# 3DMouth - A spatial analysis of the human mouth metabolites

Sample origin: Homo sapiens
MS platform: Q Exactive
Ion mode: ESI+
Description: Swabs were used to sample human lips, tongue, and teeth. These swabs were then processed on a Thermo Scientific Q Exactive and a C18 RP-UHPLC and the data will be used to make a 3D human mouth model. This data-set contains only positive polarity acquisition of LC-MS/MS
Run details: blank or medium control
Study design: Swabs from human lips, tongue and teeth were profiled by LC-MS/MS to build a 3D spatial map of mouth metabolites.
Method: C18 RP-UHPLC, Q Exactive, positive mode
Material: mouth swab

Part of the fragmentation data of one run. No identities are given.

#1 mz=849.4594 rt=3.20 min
83.0498 18
84.0812 14
111.0443 52
114.0916 408
115.0948 27
127.0754 13
155.0702 299
156.0738 26
158.1175 1000
159.1210 89
173.0808 129
174.0839 14
199.0965 11
217.1070 77
218.1106 12
337.1264 29
363.1410 14
389.1801 18
436.2324 37
437.2155 36
605.2792 31
849.4582 258

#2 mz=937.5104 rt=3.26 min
83.0496 17
84.0812 12
111.0442 49
114.0915 370
115.0949 22
127.0754 11
155.0701 289
156.0736 24
158.1174 1000
159.1208 81
173.0807 76
217.1068 55
261.1329 23
389.1802 10
693.3312 21
937.5102 193

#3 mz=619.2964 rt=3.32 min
89.0602 109
103.0757 89
111.0442 161
123.0917 880
149.0708 1000
150.0746 84
155.0700 532
173.0807 278
175.0864 93
193.0969 485
213.1018 166
215.1175 198
217.1067 569
219.0760 170
233.1281 262
255.1335 222
259.1073 363
261.1334 103
297.1342 142
365.1702 357
403.1959 146
513.2336 130

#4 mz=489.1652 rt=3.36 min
89.0601 49
103.0757 57
114.0915 73
123.0917 37
145.0167 41
149.0708 53
155.0703 51
158.1175 74
163.0276 267
167.1177 34
181.0380 79
207.0540 46
251.0799 1000
252.0831 104
255.0538 72
273.0641 376
274.0674 49
291.0748 109
317.0905 47
361.1165 337
362.1202 69
489.1643 832

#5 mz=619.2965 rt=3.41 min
107.0706 80
111.0442 125
123.0918 1000
124.0952 71
149.0709 952
150.0746 80
155.0702 334
173.0807 182
175.0502 68
193.0969 239
213.1019 126
215.1178 200
217.1068 401
219.0762 153
233.1282 183
255.1335 195
259.1075 277
261.1325 83
297.1345 243
365.1700 191
403.1967 105
513.2336 101

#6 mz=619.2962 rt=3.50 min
89.0602 71
107.0705 77
111.0443 127
123.0918 1000
124.0954 93
149.0709 868
150.0744 82
155.0701 365
173.0808 215
193.0970 261
213.1020 89
215.1177 152
217.1068 422
219.0762 135
233.1283 216
255.1337 252
259.1075 250
261.1327 87
297.1345 110
365.1704 216
403.1972 100
513.2339 110

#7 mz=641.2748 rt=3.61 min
111.0456 191
114.0929 103
149.0709 339
155.0701 1000
158.1196 67
173.0808 523
175.0531 68
175.0867 169
193.0971 501
213.1019 175
217.1069 538
259.1071 319
261.1328 254
345.1589 85
365.1693 238
389.1811 319
409.2077 73
433.2069 194
477.2430 91
493.2143 121
519.1941 543
520.1969 174

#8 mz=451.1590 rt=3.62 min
88.0762 10
100.0761 10
111.0442 21
114.0915 329
115.0948 20
155.0700 103
158.1174 20
173.0807 52
177.1272 31
217.1068 49
219.0761 93
229.1542 29
237.0867 14
247.1648 18
249.1480 26
261.1327 23
320.1845 12
405.2746 24
407.1689 15
433.2068 28
434.2096 13
451.1584 1000

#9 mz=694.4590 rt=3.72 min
87.0445 29
89.0602 109
103.0757 1000
104.0789 56
114.0915 17
117.0912 30
131.1066 18
133.0859 64
147.1014 446
148.1047 40
165.1122 11
177.1119 19
191.1274 25
209.1378 15
219.0761 118
220.0793 15
253.1640 17
263.1020 15
297.1906 13

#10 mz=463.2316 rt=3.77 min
89.0602 24
106.0652 33
108.0686 34
111.0442 36
114.0916 60
123.0918 591
124.0953 45
149.0708 230
155.0703 51
163.0281 20
167.0813 63
173.0808 34
219.0759 44
249.0865 104
268.0834 129
271.1549 62
273.0973 32
297.1348 32
377.1326 21
403.1500 36
447.2873 32
463.2299 1000

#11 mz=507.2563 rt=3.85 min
83.0505 23
89.0601 44
103.0768 45
111.0443 78
114.0915 219
121.0662 23
122.0853 25
123.0918 182
129.0546 42
149.0712 71
155.0701 152
158.1175 149
167.0835 27
167.1177 116
173.0807 89
193.0970 56
217.1070 96
219.0797 26
229.1102 28
315.1867 27
491.3107 68
507.2559 1000

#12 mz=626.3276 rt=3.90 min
83.0496 74
111.0442 196
149.0708 136
155.0700 1000
156.0735 101
173.0806 260
175.0500 98
193.0968 216
213.1019 103
217.1070 188
231.1124 188
241.0969 86
259.1073 877
260.1107 162
285.1225 79
303.1332 157
365.1703 119
433.2065 111
475.2060 106
537.2438 75
581.2697 841
582.2727 333

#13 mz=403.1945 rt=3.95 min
83.0505 97
83.0860 17
89.0247 16
89.0603 23
103.0756 47
111.0442 154
113.0599 30
114.0930 13
115.0768 34
123.0917 35
127.0753 52
129.0546 84
137.0614 13
143.0704 22
149.0711 22
155.0701 1000
156.0735 100
161.0807 20
173.0832 16
187.0962 214
188.0996 21
359.1688 36

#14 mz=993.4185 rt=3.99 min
89.0602 110
107.0705 224
111.0442 156
123.0918 77
129.0547 54
155.0701 489
173.0807 330
217.1068 697
218.1102 85
219.0762 1000
220.0796 108
261.1328 170
263.1031 50
271.1551 38
281.1128 357
282.1158 55
323.1696 77
325.1389 86
391.1489 59
435.1751 71
497.2129 245
498.2200 67

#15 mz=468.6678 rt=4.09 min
83.0496 270
101.0600 731
111.0442 613
129.0546 580
147.0650 278
155.0700 565
156.0736 51
173.0806 189
173.9972 49
178.9998 66
189.0459 64
217.1067 109
266.0443 333
288.0284 616
289.0349 269
306.0391 178
332.0546 90
333.0616 80
346.0706 78
376.0810 1000
377.0839 205
433.2062 115

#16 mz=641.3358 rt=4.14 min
83.0496 100
101.0600 77
103.0757 52
111.0442 369
114.0915 631
115.0948 41
127.0755 45
129.0546 107
155.0701 1000
156.0735 110
158.1174 968
159.1210 87
173.0807 519
174.0839 60
208.1018 55
217.1067 389
218.1103 59
261.1324 47
330.1903 97
389.1795 65
433.2059 65
438.2401 67

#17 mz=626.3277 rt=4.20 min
111.0443 242
149.0709 141
155.0701 1000
156.0737 81
173.0807 267
175.0500 73
193.0970 205
213.1017 86
217.1069 231
231.1125 216
241.0967 77
259.1074 920
260.1107 153
261.1336 81
303.1335 182
365.1700 141
433.2059 121
475.2064 119
519.2332 66
563.2592 69
581.2700 707
582.2734 265

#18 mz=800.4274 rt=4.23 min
83.0505 40
111.0455 113
129.0550 54
155.0701 1000
156.0737 72
173.0807 336
174.0867 38
199.0993 38
217.1068 615
218.1107 57
219.0800 35
261.1327 221
262.1373 46
389.1801 103
433.2064 630
434.2099 154
477.2323 111
605.2911 38
649.3057 351
650.3098 117
693.3336 56
800.4329 56

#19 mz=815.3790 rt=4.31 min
111.0442 207
129.0546 63
149.0708 225
155.0701 1000
156.0757 81
173.0808 526
175.0502 69
175.0865 57
193.0970 283
213.1019 135
217.1068 516
218.1101 64
259.1073 357
260.1149 58
261.1332 88
303.1334 57
365.1703 239
389.1794 119
433.2064 228
434.2097 66
581.2698 92
649.3062 55

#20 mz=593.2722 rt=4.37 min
83.0497 40
99.0445 603
106.0655 38
108.0685 49
111.0443 125
123.0918 1000
124.0954 72
129.0547 39
149.0709 413
150.0746 39
155.0702 659
156.0736 67
161.0805 43
173.0808 189
217.1069 204
261.1330 64
271.1551 153
297.1343 116
315.1436 65
323.1135 93
433.2067 122
445.1978 95

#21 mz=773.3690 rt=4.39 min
83.0506 65
111.0456 197
129.0547 66
149.0708 246
155.0701 1000
156.0737 80
173.0822 342
193.0970 200
213.1055 71
215.1210 78
217.1078 510
218.1112 75
233.1276 62
259.1075 221
260.1147 55
261.1330 130
365.1697 183
389.1766 117
433.2063 383
434.2101 83
687.3320 117
729.3338 67

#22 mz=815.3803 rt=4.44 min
83.0496 59
111.0442 222
129.0546 80
149.0708 219
155.0701 1000
156.0735 83
173.0806 534
175.0502 63
193.0969 270
213.1018 99
217.1067 512
218.1101 61
231.1125 84
259.1073 408
260.1107 68
261.1331 72
303.1333 70
365.1701 241
389.1800 108
433.2063 218
434.2097 55
581.2701 59

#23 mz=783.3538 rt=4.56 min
83.0497 100
101.0601 83
111.0442 550
129.0547 215
149.0709 217
155.0701 1000
156.0735 90
173.0807 583
185.0807 139
193.0971 154
213.1019 95
217.1068 443
229.1069 126
259.1074 225
273.0967 97
365.1700 114
389.1803 70
401.1802 265
433.2060 107
617.2797 344
618.2830 139
783.3521 156

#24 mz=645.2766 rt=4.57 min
89.0601 115
107.0704 189
111.0442 252
129.0545 72
149.0708 596
155.0700 1000
156.0734 92
173.0807 291
175.0862 97
193.0969 496
217.1067 536
219.0761 796
220.0794 103
241.0965 105
255.1335 81
259.1072 248
281.1127 183
303.1335 72
321.1440 81
365.1700 483
366.1732 117
645.2748 116

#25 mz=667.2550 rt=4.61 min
89.0601 13
103.0757 53
111.0442 27
147.1014 15
155.0700 131
173.0807 68
195.0501 13
200.2369 23
217.1067 61
219.0762 51
225.0426 54
261.1328 14
345.1529 12
389.1794 23
405.1624 10
431.1400 9
433.2056 26
493.2146 31
501.1838 16
519.1934 28
623.2662 12
667.2578 1000

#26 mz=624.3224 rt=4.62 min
89.0601 68
103.0756 265
111.0442 115
113.0599 1000
114.0632 74
133.0859 39
147.1014 96
155.0701 772
156.0735 74
173.0807 223
175.0966 106
217.1068 262
225.0426 331
226.0426 73
227.0213 48
251.0578 39
261.1328 117
329.1591 122
389.1798 45
433.2061 348
434.2095 85
545.2595 34

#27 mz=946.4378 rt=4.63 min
83.0497 69
111.0443 235
128.0706 175
129.0563 67
149.0708 229
155.0701 1000
156.0757 79
173.0807 324
175.0865 203
192.0764 140
193.0969 228
217.1068 377
219.0761 155
255.1332 104
259.1074 120
261.1328 116
303.1391 71
365.1694 133
408.1766 122
409.1948 77
433.2062 167
649.3039 82

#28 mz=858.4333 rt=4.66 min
83.0504 53
103.0757 121
111.0443 175
129.0546 55
155.0701 1000
156.0757 83
158.1195 70
173.0807 385
175.0865 121
193.0968 71
217.1068 513
218.1136 57
227.0218 96
241.0372 63
259.0477 54
261.1328 118
389.1800 83
433.2063 384
434.2100 79
477.2314 55
649.3062 129
650.3090 51

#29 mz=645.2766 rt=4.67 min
89.0601 112
107.0705 225
111.0442 290
149.0708 650
155.0701 1000
173.0808 333
175.0863 94
193.0970 518
213.1018 83
217.1068 733
219.0761 908
220.0794 129
241.0967 87
255.1334 118
259.1074 332
261.1332 99
281.1127 250
323.1135 123
365.1702 551
366.1735 147
435.1753 82
645.2753 136

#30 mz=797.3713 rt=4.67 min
83.0496 65
111.0442 203
129.0547 59
149.0708 83
155.0701 1000
156.0736 139
173.0807 310
174.0841 55
175.0501 58
193.0971 148
213.1021 72
217.1068 264
218.1101 54
231.1126 95
241.0966 54
259.1074 373
303.1335 99
361.1163 67
365.1698 54
433.2062 80
434.2104 54
797.3685 127

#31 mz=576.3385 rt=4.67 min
83.0860 67
89.0602 43
103.0757 97
107.0704 27
111.0444 33
114.0914 29
123.0917 216
147.1014 29
149.0709 291
155.0701 74
158.1173 29
167.0814 1000
168.0850 94
173.0809 29
193.0970 51
219.0762 59
315.1448 59
359.1345 461
360.1381 118
441.2127 178
442.2166 50
523.2912 40

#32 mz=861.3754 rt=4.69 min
83.0497 62
107.0705 67
111.0443 220
129.0547 66
149.0708 392
155.0701 1000
156.0735 82
173.0808 301
175.0500 80
175.0865 109
193.0970 326
213.1019 138
217.1068 390
219.0762 428
241.0967 63
259.1074 324
261.1331 77
323.1129 86
365.1703 242
433.2064 159
581.2707 63
861.3730 185

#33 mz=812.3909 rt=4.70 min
83.0496 52
101.0600 34
111.0442 197
129.0546 60
155.0701 1000
156.0735 80
173.0807 609
174.0842 51
193.0974 39
199.0962 33
217.1068 492
218.1102 51
259.1074 110
261.1328 54
345.1541 48
389.1801 164
433.2065 281
434.2102 55
561.2547 42
605.2800 40
649.3057 74
797.3692 98

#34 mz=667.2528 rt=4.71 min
83.0497 21
89.0602 31
103.0756 126
111.0443 75
129.0545 26
147.1014 31
155.0701 368
156.0734 35
173.0807 175
175.0865 29
217.1068 173
225.0426 145
227.0221 21
251.0583 17
261.1325 30
345.1528 17
389.1800 36
433.2059 78
493.2147 26
519.1906 25
649.3060 17
667.2577 1000

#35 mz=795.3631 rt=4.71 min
83.0496 52
101.0601 33
111.0443 192
127.0755 32
129.0547 65
149.0709 38
155.0701 1000
156.0735 70
173.0807 554
174.0840 45
193.0970 38
199.0963 32
217.1068 423
218.1103 46
259.1072 101
261.1329 39
345.1540 32
389.1801 134
433.2064 226
434.2099 53
605.2789 31
649.3052 60

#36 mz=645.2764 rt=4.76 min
89.0601 134
107.0705 234
111.0442 331
149.0708 750
155.0701 944
173.0807 456
175.0501 122
175.0863 119
193.0969 548
213.1019 144
217.1068 905
218.1101 110
219.0761 1000
220.0794 123
255.1334 111
259.1073 436
261.1329 142
281.1128 224
323.1133 254
365.1701 550
366.1733 120
645.2751 109

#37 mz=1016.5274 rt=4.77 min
83.0498 49
111.0443 137
127.0769 29
129.0548 45
155.0701 1000
156.0735 74
173.0806 284
174.0864 22
199.0992 33
217.1067 426
218.1134 34
261.1331 146
389.1798 75
433.2062 363
434.2111 81
477.2335 50
605.2800 17
649.3058 198
650.3109 70
693.3455 27
865.4058 93
866.4109 51

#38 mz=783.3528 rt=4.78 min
83.0496 105
101.0599 95
111.0442 484
129.0545 210
149.0708 214
155.0700 1000
156.0732 84
173.0806 584
175.0499 81
185.0806 228
193.0969 272
213.1017 112
217.1067 467
229.1068 134
231.1123 107
259.1072 433
260.1104 79
365.1699 234
401.1798 424
402.1831 92
617.2792 182
783.3525 125

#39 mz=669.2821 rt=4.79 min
83.0496 63
89.0601 51
103.0756 93
111.0442 182
129.0546 62
155.0700 1000
156.0734 95
173.0807 435
217.1067 438
218.1100 51
219.0761 604
220.0793 74
237.0865 58
261.1328 174
263.1024 53
281.1127 90
325.1386 72
389.1800 199
433.2064 106
435.1741 82
477.2320 43
669.2746 123

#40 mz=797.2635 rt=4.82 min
87.0445 133
103.0755 24
111.0442 51
155.0701 297
156.0736 26
163.0276 84
173.0807 75
217.1068 113
251.0798 748
252.0833 66
255.0532 44
261.1326 26
273.0640 187
291.0746 36
303.1432 30
317.0898 61
361.1165 1000
362.1200 175
433.2063 74
471.1530 243
472.1569 58
577.2170 37

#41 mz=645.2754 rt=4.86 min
83.0505 35
89.0601 33
107.0718 35
111.0442 78
125.0597 30
149.0709 121
155.0701 499
156.0756 39
173.0806 100
193.0969 95
217.1068 157
219.0761 148
236.0804 35
251.0797 105
259.1078 55
273.0688 66
281.1129 38
322.1166 96
344.1299 1000
345.1321 60
361.1166 52
365.1701 79

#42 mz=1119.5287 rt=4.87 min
83.0496 74
111.0442 164
127.0754 44
129.0546 57
149.0708 122
155.0701 1000
156.0735 84
173.0807 265
175.0502 54
175.0864 55
193.0970 202
213.1019 99
217.1068 313
231.1125 43
259.1074 284
261.1331 90
303.1331 49
365.1701 127
389.1802 55
433.2061 154
581.2691 54
649.3059 70

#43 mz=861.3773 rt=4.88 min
83.0496 60
107.0704 77
111.0442 244
129.0546 67
149.0708 397
155.0700 1000
156.0734 81
173.0807 289
175.0501 85
175.0864 93
193.0969 317
213.1019 128
215.1176 62
217.1067 365
219.0760 432
231.1124 60
241.0966 65
259.1073 342
261.1330 78
323.1132 93
365.1700 235
433.2061 150

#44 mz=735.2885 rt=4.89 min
83.0497 50
88.0762 338
89.0602 43
111.0443 116
130.1591 43
149.0708 116
155.0701 881
156.0735 59
173.0807 229
217.1068 280
219.0759 54
233.0915 50
251.0798 118
252.0831 50
273.0636 58
361.1168 50
362.1202 39
389.1790 44
605.2822 40
649.3058 241
650.3088 114
735.2925 1000

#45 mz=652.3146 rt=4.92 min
83.0496 92
84.0529 25
101.0600 27
111.0442 209
112.0475 64
127.0753 52
129.0546 36
155.0700 1000
156.0734 481
157.0750 207
158.0777 28
173.0806 231
174.0839 113
175.0858 58
199.0963 24
217.1067 249
218.1101 163
219.1119 100
391.1851 30
435.2120 26
607.2848 45
652.3139 104

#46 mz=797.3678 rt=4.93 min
83.0496 81
111.0442 225
129.0546 65
149.0708 117
155.0701 1000
156.0735 88
173.0807 244
175.0502 69
193.0969 185
213.1019 86
215.1176 52
217.1068 218
231.1124 164
241.0966 83
259.1073 575
260.1106 94
303.1334 159
365.1700 92
433.2064 73
475.2057 79
519.2333 52
797.3687 142

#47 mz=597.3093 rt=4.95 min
155.0721 7
217.1102 6
345.1876 5
389.2143 20
597.3089 1000

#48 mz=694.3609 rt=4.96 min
83.0497 61
83.0860 17
101.0600 22
111.0443 155
127.0755 37
129.0546 34
155.0701 1000
156.0735 120
173.0807 247
174.0842 32
199.0963 31
217.1068 282
218.1102 44
261.1330 58
345.1542 17
389.1802 42
433.2062 50
434.2087 17
605.2809 35
649.3058 244
650.3091 60
694.3511 76

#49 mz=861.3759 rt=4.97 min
83.0496 68
107.0704 76
111.0442 250
149.0707 404
155.0700 1000
156.0734 86
173.0806 292
175.0500 86
175.0864 101
193.0969 325
213.1017 125
217.1067 385
219.0760 438
231.1124 65
241.0965 70
259.1072 345
261.1329 76
303.1331 63
323.1130 81
365.1700 276
433.2060 169
581.2690 67

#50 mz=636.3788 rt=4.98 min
87.0445 31
89.0602 42
95.0163 39
103.0756 1000
104.0789 55
115.0755 40
117.0910 29
133.0858 28
147.0470 135
147.1014 271
148.1047 24
155.0700 26
159.1014 39
165.0577 25
167.0552 26
181.0710 31
191.0731 64
193.0708 23
207.0865 57
235.0991 30
251.1125 53
263.1125 33

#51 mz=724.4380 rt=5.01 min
87.0445 45
89.0602 78
95.0163 44
101.0600 62
103.0757 1000
104.0790 57
111.0443 60
115.0769 39
117.0912 51
123.0917 80
133.0859 42
147.0471 120
147.1014 262
149.0708 78
155.0701 238
159.1014 40
173.0807 77
191.0733 54
207.0864 51
217.1069 78
251.1164 38
344.1301 79

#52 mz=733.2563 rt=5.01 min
89.0602 33
103.0757 139
111.0443 43
114.0915 32
155.0701 209
163.0276 188
173.0810 56
181.0379 51
217.1071 70
251.0799 1000
252.0831 86
255.0535 88
273.0642 469
274.0681 58
291.0748 116
317.0900 72
361.1165 563
362.1197 93
471.1540 73
649.3059 69
705.2599 55
733.2582 946

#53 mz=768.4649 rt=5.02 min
83.0497 79
89.0602 104
101.0600 57
103.0757 1000
111.0443 198
117.0911 64
129.0547 103
147.0471 117
147.1014 281
155.0701 604
156.0736 102
173.0807 213
181.0607 70
217.1067 146
251.0802 129
273.0643 153
361.1164 71
401.1798 58
445.1720 706
445.6738 298
446.1749 70
489.1647 109

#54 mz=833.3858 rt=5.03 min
83.0497 99
101.0600 63
111.0443 446
112.0475 30
123.0805 42
127.0756 42
129.0546 174
147.0650 53
155.0701 1000
156.0736 89
173.0807 423
174.0842 35
175.0750 43
185.0807 34
199.0963 36
217.1068 347
218.1102 38
229.1068 126
389.1802 76
433.2064 117
649.3057 34
833.3770 292

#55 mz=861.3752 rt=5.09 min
107.0705 76
111.0442 213
149.0708 348
155.0701 1000
156.0735 78
173.0807 263
175.0865 85
193.0970 310
217.1068 325
219.0761 419
231.1125 74
241.0966 82
259.1073 298
261.1329 65
281.1129 65
303.1332 87
347.1600 60
365.1701 330
366.1734 66
433.2061 135
581.2702 84
861.3740 90

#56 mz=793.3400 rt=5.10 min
89.0602 83
107.0718 113
111.0443 193
123.0918 510
149.0709 1000
150.0745 86
155.0701 620
173.0808 226
175.0863 97
193.0970 349
213.1022 87
215.1178 133
217.1069 401
219.0763 413
233.1282 138
241.0968 94
255.1336 186
259.1074 392
297.1341 250
323.1136 204
365.1703 336
513.2335 84

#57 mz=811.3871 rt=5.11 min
83.0497 54
101.0601 484
103.0758 56
111.0443 151
123.0919 110
129.0549 47
149.0709 218
155.0701 1000
156.0737 91
173.0809 267
193.1000 67
217.1069 410
218.1106 59
219.0764 84
259.1077 88
261.1334 83
297.1351 66
317.1586 72
365.1772 70
389.1822 54
433.2067 236
649.3068 61

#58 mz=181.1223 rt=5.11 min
95.0495 43
105.0337 1000
111.0806 23
113.9638 16
135.1167 17
153.1272 14
181.1221 136

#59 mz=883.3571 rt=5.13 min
83.0497 8
111.0443 19
149.0710 8
155.0701 116
156.0737 9
173.0808 45
217.1069 40
219.0798 7
261.1326 8
389.1798 12
405.1649 9
433.2053 23
543.2402 9
561.2520 10
647.2401 8
649.3113 9
709.3147 18
710.3197 8
717.2830 9
735.2922 19
736.2966 10
883.3574 1000

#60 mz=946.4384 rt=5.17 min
83.0496 55
107.0704 39
111.0442 167
129.0546 44
155.0701 1000
156.0735 81
173.0807 295
199.0963 42
217.1068 413
218.1100 44
219.0761 437
220.0795 55
261.1329 92
263.1022 47
281.1126 76
325.1389 47
389.1800 68
433.2062 197
434.2098 44
435.1735 51
649.3056 88
929.4104 57

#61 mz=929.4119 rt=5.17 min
83.0496 62
107.0705 41
111.0443 187
127.0754 41
129.0546 44
155.0701 1000
156.0735 83
173.0807 291
199.0963 31
217.1068 382
218.1101 42
219.0761 418
220.0794 50
261.1329 81
263.1022 45
281.1126 60
325.1389 44
389.1802 62
433.2064 164
434.2097 38
435.1742 46
649.3060 67

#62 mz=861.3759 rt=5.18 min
107.0705 72
111.0442 250
149.0708 384
155.0701 1000
156.0734 83
173.0807 304
175.0501 66
175.0865 91
193.0969 324
213.1018 71
217.1068 389
219.0761 471
231.1124 79
241.0967 78
259.1073 357
261.1330 80
281.1128 73
303.1333 79
323.1131 78
365.1701 281
433.2062 166
861.3751 68

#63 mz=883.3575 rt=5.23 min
83.0497 12
111.0443 33
113.0612 9
129.0548 13
149.0707 18
155.0702 189
156.0738 13
173.0808 81
217.1069 78
219.0764 34
261.1330 19
389.1788 20
433.2065 36
543.2515 9
561.2535 12
605.2903 9
709.3146 26
710.3323 9
717.2968 9
735.2910 23
736.2961 11
883.3573 1000
